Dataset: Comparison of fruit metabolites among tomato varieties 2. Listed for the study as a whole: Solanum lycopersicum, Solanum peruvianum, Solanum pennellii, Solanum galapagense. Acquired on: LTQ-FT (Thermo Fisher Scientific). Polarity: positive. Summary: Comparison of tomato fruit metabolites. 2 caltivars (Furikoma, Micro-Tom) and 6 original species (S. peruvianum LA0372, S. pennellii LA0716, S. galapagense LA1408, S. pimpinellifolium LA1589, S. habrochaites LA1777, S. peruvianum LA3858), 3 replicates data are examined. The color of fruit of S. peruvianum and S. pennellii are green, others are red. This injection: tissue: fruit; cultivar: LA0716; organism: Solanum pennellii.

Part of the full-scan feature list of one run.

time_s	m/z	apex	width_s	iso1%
4	235.181	3.2e5	8	-
10	235.181	2.8e5	20	-
11	609.287	7.9e5	11	-
13	310.000	3.6e5	11	-
32	235.181	2.8e5	17	-
44	235.181	2.7e5	12	-
52	235.181	2.3e5	9	-
58	235.181	2.8e5	9	-
61	609.288	8.4e5	7	38
61	308.003	3.8e5	7	-
61	310.000	3.6e5	10	-
61	811.431	2.8e5	7	-
66	609.282	2.2e6	79	33
66	810.417	1.6e6	7	84
66	235.181	4.4e5	34	11
66	311.995	2.6e5	46	-
81	310.000	3.6e5	7	13
81	610.291	3.1e5	8	-
95	235.181	2.4e5	8	-
107	810.929	4.9e5	10	-
107	310.000	3.3e5	7	-
107	610.292	2.9e5	7	-
124	235.181	2.8e5	7	13
128	235.181	3.1e5	45	12
143	609.288	8.5e5	8	38
143	810.429	5.7e5	14	-
143	308.003	3.6e5	10	-
143	310.000	3.6e5	7	-
147	235.181	2.4e5	12	-
150	810.916	6.5e5	16	-
150	811.419	2.9e5	16	-
157	609.288	7.7e5	9	38
157	810.429	5.2e5	9	-
157	308.003	3.3e5	10	-
157	310.000	3.2e5	7	-
167	235.181	3.0e5	29	-
186	235.181	2.9e5	16	14
193	235.181	2.6e5	10	-
200	308.001	6.2e5	34	-
220	609.287	1.1e6	7	36
220	810.428	7.1e5	7	91
220	310.000	4.0e5	7	-
230	308.001	6.6e5	39	10
230	811.421	5.4e5	15	-
230	235.181	3.2e5	15	11
237	810.426	9.1e5	10	45
237	310.000	5.0e5	7	-
237	610.291	4.2e5	12	-
246	235.181	2.6e5	32	-
256	310.000	2.9e5	7	-
256	610.291	2.6e5	12	-
266	610.291	2.9e5	12	-
271	810.419	1.3e6	76	96
271	308.001	7.8e5	78	12
271	235.181	3.7e5	14	-
271	311.996	2.2e5	80	9
275	235.181	2.4e5	13	-
281	310.000	3.4e5	7	-
281	610.291	3.0e5	12	-
293	235.181	2.7e5	10	15
315	235.181	2.5e5	9	-
329	235.181	2.3e5	8	16
343	609.289	8.8e5	8	36
343	810.430	5.9e5	8	46
343	308.003	3.6e5	7	13
365	610.287	3.6e5	12	-
365	235.181	2.7e5	29	13
368	609.295	1.4e6	10	-
368	235.183	6.4e5	14	5
368	378.041	4.7e5	12	-
368	376.045	4.2e5	12	-
376	381.079	2.8e5	16	-
381	161.092	2.6e5	4	-
382	269.087	2.9e5	7	7
382	429.171	2.0e5	6	-
384	503.208	8.0e5	7	17
384	845.324	1.9e5	6	-
386	269.087	2.3e5	7	9
386	723.196	2.0e5	10	-
391	325.113	1.2e6	10	12
391	685.239	3.2e5	20	26
391	381.079	3.1e5	21	11
391	343.123	2.7e5	9	12
392	1027.354	2.1e5	14	41
394	285.118	2.2e5	7	-
399	138.055	2.3e5	8	-
401	677.179	3.0e5	7	-
401	593.191	2.2e5	8	26
410	378.035	2.4e5	15	-
411	255.097	3.8e5	5	-
413	193.071	2.8e5	8	-
415	244.093	1.5e6	6	9
415	348.070	3.0e5	4	-
415	256.082	2.7e5	4	-
416	308.091	1.0e6	6	12
417	268.104	3.2e5	6	-
421	339.154	3.6e5	11	18
441	609.279	3.7e5	46	34
443	230.990	1.9e5	7	-
448	230.990	2.2e5	21	-
458	234.061	2.0e5	14	-
473	234.061	2.6e5	17	7
479	234.061	2.5e5	11	-
601	308.091	9.1e5	7	-
608	234.061	4.6e5	8	9
611	193.034	2.2e5	12	7
613	234.061	5.2e5	12	8
615	234.061	4.4e5	8	9
619	234.061	2.8e5	8	-
703	286.103	2.3e5	8	11
705	286.103	2.3e5	7	11
729	167.136	1.0e6	4	20
729	268.104	9.8e5	6	22
729	333.264	8.9e5	7	20
730	339.154	8.1e5	7	-
732	268.104	1.7e6	6	13
747	284.098	2.9e6	8	9
747	567.190	3.1e5	5	-
747	376.039	2.3e5	6	-
750	185.165	5.4e5	6	16
763	235.180	2.0e5	23	-
768	185.165	2.0e5	8	22
778	235.180	2.0e5	22	16
808	235.181	2.1e5	11	-
834	251.139	5.6e5	8	12
843	446.249	1.9e5	14	19
847	376.038	3.2e5	126	-
847	235.180	2.5e5	45	-
869	266.163	6.8e5	9	9
871	284.197	4.3e5	6	14
872	266.664	6.8e5	6	20
874	266.162	3.3e6	7	30
874	531.317	1.2e6	7	28
880	235.180	2.6e5	40	16
881	810.915	1.9e5	360	-
883	235.181	2.4e5	6	18
891	284.197	2.8e5	10	14
894	376.038	3.6e5	29	-
901	376.038	3.3e5	49	-
901	378.036	3.3e5	13	-
901	235.180	2.7e5	17	13
907	235.181	2.4e5	12	15
915	235.180	2.7e5	29	13
917	609.280	4.0e5	367	-
921	810.414	2.0e5	360	-
922	394.164	2.2e5	11	14
932	254.186	2.1e5	7	-
933	405.175	3.0e5	10	-
933	390.167	2.3e5	7	37
947	660.170	4.2e5	8	26
947	265.155	4.0e5	6	15
947	376.039	3.0e5	6	16
950	265.155	2.4e5	5	24
964	378.035	3.2e5	364	-
964	235.180	2.8e5	34	-
967	636.313	5.8e5	8	33
969	517.155	3.8e5	10	22
974	376.038	3.3e5	44	13
974	235.181	2.8e5	25	14
974	343.102	1.9e5	9	10
976	325.149	3.1e5	8	-
980	325.150	4.8e5	8	-
982	378.035	3.0e5	44	-
982	240.171	2.1e5	6	-
984	689.230	6.4e5	10	33
984	345.118	5.4e5	12	13
984	549.209	4.1e5	8	26
990	445.207	2.3e5	10	-
992	235.181	2.8e5	10	-
1001	235.180	2.7e5	6	16
1008	177.167	3.2e6	7	25
1008	353.327	1.7e6	7	20
1008	204.086	2.5e5	6	-
1008	197.680	2.2e5	6	30
1009	278.707	3.3e5	9	25
1014	204.086	2.9e5	6	-
1014	349.222	2.2e5	6	37
1015	178.175	2.6e5	6	29
1017	349.223	2.1e5	8	38
1017	345.118	2.0e5	4	-
1020	689.230	1.1e6	7	31
1020	378.035	3.0e5	19	-
1024	351.129	2.4e5	6	-
1025	474.258	2.7e7	7	21
1027	353.328	4.8e5	6	-
1028	351.129	3.7e5	6	21
1028	235.181	2.8e5	12	20
1029	177.168	2.4e5	9	-
1035	249.661	3.7e5	6	15
1037	249.160	1.6e6	4	29
1038	408.180	2.6e5	7	16
1039	355.103	2.0e5	9	-
1044	357.118	4.1e5	8	16
1054	378.035	3.1e5	32	18
1054	235.181	2.9e5	30	15
1061	235.181	2.8e5	15	-
1065	355.102	9.6e6	10	-
1065	378.035	3.5e5	28	13
1070	355.096	5.8e5	16	-
1071	356.103	2.8e5	13	26
